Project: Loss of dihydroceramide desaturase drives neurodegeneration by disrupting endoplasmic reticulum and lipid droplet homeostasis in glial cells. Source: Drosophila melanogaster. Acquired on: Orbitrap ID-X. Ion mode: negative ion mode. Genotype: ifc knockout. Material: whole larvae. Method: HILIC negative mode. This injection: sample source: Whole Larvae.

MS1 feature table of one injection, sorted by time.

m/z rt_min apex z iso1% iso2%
179.056 4.73 3.0e4 - - -
283.030 4.73 1.4e4 - - -
785.156 4.73 1.3e4 1 40 -
71.014 4.74 7.4e4 - - -
173.488 4.74 1.6e4 - - -
101.024 4.75 1.3e5 1 4 -
143.035 4.75 8.9e4 1 6 -
88.040 4.75 7.1e4 - - -
116.928 4.75 4.6e4 - - -
131.035 4.75 3.2e4 - - -
119.035 4.75 2.2e4 - - -
125.024 4.75 1.8e4 - - -
142.051 4.75 1.6e4 - - -
91.022 4.76 8.3e4 - - -
83.025 4.76 5.0e4 - - -
85.030 4.76 1.9e4 - - -
113.024 4.77 1.2e5 1 7 -
391.572 4.78 1.4e4 - - -
178.037 4.78 5.9e4 - - -
91.030 4.78 5.0e4 - - -
366.109 4.78 4.8e4 - - -
283.031 4.78 1.3e4 - - -
129.019 4.79 6.0e4 - - -
103.040 4.79 3.0e4 - - -
146.046 4.79 1.3e4 - - -
147.030 4.80 6.3e4 - - -
114.936 4.80 3.5e4 - - -
98.025 4.80 2.8e4 - - -
382.104 4.80 2.5e4 - - -
242.052 4.80 1.7e4 - - -
383.101 4.81 6.9e4 - - -
102.056 4.81 1.7e4 - - -
337.063 4.81 1.2e4 - - -
128.035 4.82 1.5e5 - - -
383.100 4.82 1.0e5 1 14 3
291.049 4.82 1.9e4 - - -
97.004 4.82 2.2e4 - - -
143.071 4.82 1.4e4 - - -
202.083 4.83 2.3e4 1 13 -
269.030 4.84 2.5e4 - - -
130.041 4.84 1.9e4 - - -
99.020 4.85 6.2e4 - - -
114.059 4.85 2.3e4 - - -
134.048 4.85 1.6e4 - - -
103.040 4.87 2.8e4 - - -
92.025 4.87 3.5e4 - - -
78.959 4.88 1.2e5 - - -
281.088 4.88 5.2e4 - - -
115.059 4.89 1.5e5 - - -
97.041 4.89 5.7e4 1 6 -
135.945 4.91 8.5e4 - - -
168.078 4.91 6.2e4 - - -
141.021 4.91 5.7e4 1 7 -
359.157 4.91 2.6e4 - - -
231.099 4.91 2.2e4 - - -
158.036 4.91 1.2e4 - - -
440.129 4.91 1.2e4 - - -
394.077 4.91 1.2e4 - - -
99.020 4.92 6.3e4 - - -
92.025 4.92 3.4e4 - - -
114.936 4.92 3.4e4 - - -
98.025 4.92 3.0e4 - - -
191.020 4.92 2.6e4 - - -
130.041 4.92 1.6e4 1 11 -
128.035 4.93 1.5e5 - - -
91.022 4.93 9.9e4 - - -
91.030 4.93 7.3e4 - - -
175.061 4.93 1.6e4 - - -
114.936 4.94 3.0e4 - - -
159.031 4.94 2.1e4 - - -
76.970 4.95 5.5e4 - - -
103.040 4.95 3.3e4 - - -
359.157 4.95 1.9e4 1 21 -
177.041 4.97 1.2e4 - - -
141.021 4.98 5.2e4 - - -
99.020 4.99 6.0e4 - - -
88.040 5.01 1.0e5 - - -
76.970 5.02 7.2e4 - - -
141.021 5.02 5.7e4 - - -
130.041 5.02 1.8e4 - - -
136.052 5.02 1.2e4 - - -
128.035 5.02 1.7e5 - - -
150.056 5.02 1.2e4 - - -
202.079 5.03 1.6e5 - - -
97.041 5.03 6.7e4 - - -
112.052 5.03 6.3e4 - - -
463.159 5.03 2.7e4 - - -
245.078 5.03 2.4e4 - - -
522.184 5.03 2.2e4 - - -
82.030 5.03 2.1e4 - - -
172.063 5.03 2.0e4 - - -
88.040 5.04 1.2e5 - - -
173.489 5.04 3.9e4 - - -
98.025 5.04 3.4e4 - - -
174.077 5.04 2.5e4 - - -
199.170 5.04 1.9e4 - - -
323.098 5.04 1.7e4 - - -
135.945 5.05 7.9e4 - - -
76.970 5.05 7.3e4 - - -
90.010 5.05 4.1e4 - - -
